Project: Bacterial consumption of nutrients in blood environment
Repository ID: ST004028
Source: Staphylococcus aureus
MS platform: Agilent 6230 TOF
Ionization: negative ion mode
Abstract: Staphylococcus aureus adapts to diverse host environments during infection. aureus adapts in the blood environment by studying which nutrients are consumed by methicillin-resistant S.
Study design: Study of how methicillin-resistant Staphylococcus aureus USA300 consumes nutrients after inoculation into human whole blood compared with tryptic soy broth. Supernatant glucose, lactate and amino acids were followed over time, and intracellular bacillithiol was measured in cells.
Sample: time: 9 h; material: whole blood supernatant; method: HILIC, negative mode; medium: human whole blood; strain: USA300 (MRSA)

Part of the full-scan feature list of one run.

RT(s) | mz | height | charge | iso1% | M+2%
107 | 297.151 | 2.6e5 | 1 | 21 | 7
107 | 226.054 | 1.7e5 | - | - | -
107 | 519.257 | 8.1e4 | 1 | 36 | -
107 | 376.090 | 5.7e4 | - | - | -
107 | 230.014 | 3.9e4 | - | - | -
107 | 388.063 | 3.2e4 | - | - | -
108 | 196.027 | 9.3e5 | 1 | 8 | 6
108 | 297.047 | 7.8e4 | 1 | 20 | -
108 | 242.049 | 6.3e4 | - | - | -
108 | 525.259 | 5.7e4 | 1 | 31 | -
108 | 235.046 | 5.3e4 | - | - | -
108 | 359.048 | 4.5e4 | - | - | -
108 | 262.065 | 4.2e4 | - | - | -
108 | 367.099 | 3.6e4 | - | - | -
108 | 157.023 | 3.6e4 | - | - | -
109 | 493.213 | 1.7e5 | 1 | 31 | -
109 | 479.196 | 1.6e5 | 1 | 27 | -
109 | 393.065 | 1.6e5 | 1 | 18 | -
109 | 195.047 | 1.3e5 | - | - | -
109 | 507.227 | 1.1e5 | - | - | -
109 | 215.032 | 7.7e4 | - | - | -
109 | 465.180 | 7.4e4 | - | - | -
109 | 511.245 | 6.9e4 | 1 | 30 | -
109 | 426.129 | 6.2e4 | 1 | 24 | -
109 | 508.220 | 4.5e4 | - | - | -
109 | 590.099 | 3.8e4 | - | - | -
109 | 654.339 | 3.6e4 | - | - | -
109 | 497.229 | 3.6e4 | - | - | -
109 | 503.197 | 3.2e4 | - | - | -
110 | 294.004 | 1.0e6 | 1 | 8 | 7
110 | 293.021 | 2.5e5 | - | - | -
110 | 396.130 | 1.1e5 | - | - | -
110 | 521.229 | 7.2e4 | - | - | -
110 | 487.128 | 5.9e4 | 1 | 27 | -
110 | 491.041 | 5.7e4 | 1 | 15 | -
110 | 452.108 | 4.6e4 | - | - | -
110 | 640.324 | 4.5e4 | 1 | 38 | -
110 | 153.867 | 4.4e4 | - | - | -
110 | 522.226 | 4.2e4 | - | - | -
110 | 501.145 | 4.1e4 | - | - | -
110 | 535.230 | 4.1e4 | 1 | 57 | 30
111 | 753.234 | 5.3e4 | 1 | 35 | 12
115 | 144.922 | 4.5e5 | 1 | 14 | 5
115 | 1065.925 | 5.9e4 | 1 | 36 | 12
115 | 115.919 | 4.6e4 | - | - | -
115 | 749.351 | 3.9e4 | 1 | 43 | 29
116 | 735.335 | 5.6e4 | 1 | 41 | 22
116 | 231.963 | 4.7e4 | - | - | -
116 | 721.320 | 4.6e4 | 1 | 44 | 25
117 | 512.822 | 2.5e5 | 1 | 7 | 14
117 | 610.798 | 2.1e5 | 1 | 7 | 10
118 | 390.899 | 3.8e5 | - | - | -
118 | 649.152 | 5.3e4 | - | - | -
118 | 488.876 | 3.8e4 | - | - | -
119 | 292.922 | 4.0e6 | 1 | 1 | 3
119 | 412.881 | 1.5e5 | - | - | -
119 | 510.857 | 1.1e5 | - | - | -
119 | 304.990 | 5.5e4 | - | - | -
120 | 409.145 | 1.4e6 | 1 | 22 | 8
120 | 423.160 | 1.1e6 | 1 | 23 | 9
120 | 395.128 | 5.5e5 | - | - | -
120 | 437.175 | 4.1e5 | 1 | 23 | 9
120 | 591.146 | 4.5e4 | - | - | -
120 | 592.234 | 4.0e4 | 1 | 30 | -
121 | 194.945 | 2.2e6 | 1 | 1 | 3
121 | 493.172 | 8.6e4 | - | - | -
121 | 352.890 | 7.7e4 | - | - | -
121 | 334.882 | 7.0e4 | - | - | -
121 | 411.020 | 3.6e4 | - | - | -
121 | 264.953 | 3.3e4 | - | - | -
122 | 196.893 | 1.7e5 | - | - | -
122 | 254.912 | 9.4e4 | - | - | -
122 | 176.936 | 7.4e4 | - | - | -
122 | 272.923 | 4.9e4 | - | - | -
122 | 277.036 | 4.3e4 | - | - | -
122 | 483.120 | 4.0e4 | 1 | 22 | -
122 | 313.043 | 3.9e4 | 1 | 17 | -
122 | 256.912 | 3.8e4 | - | - | -
123 | 199.036 | 2.1e5 | 1 | 8 | 35
123 | 339.198 | 1.5e5 | - | - | -
123 | 226.054 | 1.1e5 | - | - | -
123 | 135.028 | 4.9e4 | - | - | -
123 | 261.036 | 4.1e4 | - | - | -
123 | 149.007 | 3.5e4 | - | - | -
123 | 475.233 | 3.4e4 | 1 | 30 | 48
125 | 196.027 | 6.5e5 | 1 | 8 | 7
126 | 354.070 | 5.9e4 | - | - | -
126 | 452.046 | 5.7e4 | - | - | -
126 | 452.100 | 5.1e4 | - | - | -
127 | 391.981 | 5.6e4 | - | - | -
127 | 609.916 | 3.8e4 | - | - | -
128 | 489.958 | 6.1e4 | 1 | 9 | 11
129 | 393.066 | 7.2e4 | - | - | -
129 | 511.940 | 6.9e4 | - | - | -
129 | 491.040 | 3.5e4 | - | - | -
132 | 721.320 | 4.1e4 | 1 | 42 | 22
133 | 735.336 | 4.9e4 | 1 | 40 | 22
133 | 749.351 | 3.4e4 | 1 | 45 | 22
134 | 115.919 | 5.2e4 | - | - | -
135 | 1065.924 | 8.4e4 | 1 | 35 | -
137 | 515.913 | 4.0e4 | - | - | -
138 | 444.974 | 7.7e4 | - | - | -
138 | 319.960 | 4.3e4 | - | - | -
139 | 221.982 | 2.3e5 | - | - | -
139 | 124.006 | 2.1e5 | - | - | -
139 | 417.936 | 1.7e5 | 1 | 4 | 8
139 | 662.910 | 4.0e4 | - | - | -
140 | 537.895 | 4.6e4 | - | - | -
142 | 135.026 | 3.5e4 | - | - | -
148 | 452.048 | 3.4e4 | 1 | 19 | -
150 | 144.922 | 5.3e5 | 1 | 14 | 5
150 | 196.897 | 6.3e4 | - | - | -
150 | 630.816 | 5.6e4 | - | - | -
150 | 354.069 | 3.8e4 | 1 | 16 | -
151 | 314.904 | 4.5e4 | - | - | -
151 | 501.144 | 4.0e4 | - | - | -
152 | 532.840 | 3.7e4 | - | - | -
153 | 135.969 | 1.6e5 | - | - | -
153 | 124.983 | 1.4e5 | - | - | -
153 | 231.932 | 6.3e4 | - | - | -
153 | 487.129 | 4.6e4 | - | - | -
155 | 578.284 | 4.0e4 | 1 | 30 | -
156 | 215.031 | 8.9e4 | 1 | 9 | -
156 | 771.500 | 3.5e4 | - | - | -
161 | 417.937 | 5.3e4 | - | - | -
162 | 444.975 | 3.3e4 | - | - | -
163 | 124.006 | 2.1e5 | - | - | -
163 | 221.983 | 1.7e5 | - | - | -
170 | 82.972 | 1.6e6 | - | - | -
170 | 326.186 | 9.3e4 | - | - | -
170 | 234.988 | 4.9e4 | - | - | -
170 | 523.252 | 4.2e4 | - | - | -
170 | 621.228 | 3.9e4 | 1 | 29 | -
173 | 391.101 | 7.3e4 | 1 | 19 | 43
173 | 453.101 | 5.1e4 | 1 | 17 | -
175 | 132.869 | 7.5e4 | - | - | -
177 | 159.969 | 2.8e5 | - | - | -
177 | 175.980 | 1.1e5 | - | - | -
177 | 340.202 | 3.4e4 | - | - | -
180 | 61.988 | 4.4e6 | - | - | -
182 | 983.992 | 6.3e4 | - | - | -
182 | 480.308 | 3.4e4 | 1 | 32 | -
187 | 215.031 | 2.0e5 | 1 | 8 | 33
188 | 210.957 | 9.2e4 | - | - | -
188 | 242.051 | 4.8e4 | - | - | -
189 | 982.989 | 2.8e5 | - | - | -
190 | 197.806 | 9.0e4 | - | - | -
190 | 476.277 | 3.2e4 | - | - | -
194 | 155.864 | 9.5e4 | - | - | -
194 | 195.809 | 7.5e4 | - | - | -
196 | 199.803 | 4.3e4 | - | - | -
197 | 153.867 | 1.4e5 | - | - | -
197 | 63.992 | 3.3e4 | - | - | -
198 | 377.085 | 3.4e4 | 1 | 19 | 44
199 | 237.956 | 4.7e4 | - | - | -
200 | 212.924 | 5.1e4 | - | - | -
200 | 523.249 | 3.4e4 | 1 | 31 | -
207 | 391.100 | 7.8e4 | - | - | -
209 | 418.118 | 3.4e4 | 1 | 17 | -
210 | 136.890 | 2.1e5 | - | - | -
211 | 192.939 | 4.6e4 | - | - | -
213 | 539.137 | 6.9e4 | 1 | 24 | 40
213 | 601.137 | 4.1e4 | 1 | 24 | -
213 | 549.166 | 3.5e4 | 1 | 25 | 12
214 | 134.893 | 5.5e5 | 1 | 12 | -
217 | 495.302 | 1.7e5 | 1 | 37 | 44
220 | 182.030 | 7.6e4 | - | - | -
221 | 136.943 | 7.2e4 | - | - | -
223 | 735.453 | 5.0e4 | 1 | 54 | 47
223 | 762.472 | 3.9e4 | 1 | 55 | 20
224 | 522.321 | 1.1e5 | 1 | 37 | 10
224 | 598.514 | 3.3e4 | - | - | -
225 | 170.832 | 4.3e4 | - | - | -
228 | 172.831 | 3.4e4 | - | - | -
230 | 161.967 | 9.6e4 | 1 | 9 | -
231 | 237.952 | 7.4e4 | - | - | -
231 | 208.936 | 4.0e4 | - | - | -
234 | 292.914 | 9.8e4 | - | - | -
234 | 214.926 | 7.8e4 | - | - | -
234 | 239.944 | 6.3e4 | - | - | -
234 | 319.917 | 4.6e4 | - | - | -
234 | 219.958 | 3.4e4 | - | - | -
235 | 221.952 | 4.1e4 | - | - | -
237 | 214.921 | 7.0e4 | - | - | -
237 | 294.898 | 5.2e4 | - | - | -
237 | 850.558 | 4.4e4 | 1 | 51 | -
240 | 196.931 | 5.0e4 | - | - | -
240 | 276.907 | 3.5e4 | - | - | -
243 | 852.569 | 3.2e4 | 1 | 53 | -
245 | 816.530 | 7.6e4 | 1 | 50 | 59
245 | 514.323 | 3.7e4 | 1 | 30 | -
246 | 487.304 | 8.8e4 | 1 | 29 | 35
246 | 894.546 | 3.9e4 | 1 | 55 | -
246 | 878.532 | 3.4e4 | 1 | 47 | -
247 | 826.558 | 1.6e5 | 1 | 48 | -
253 | 828.572 | 7.1e4 | 1 | 45 | -
255 | 244.011 | 5.0e4 | - | - | -
257 | 146.027 | 6.5e4 | - | - | -
257 | 246.007 | 3.9e4 | - | - | -
260 | 802.558 | 2.0e5 | 1 | 49 | -
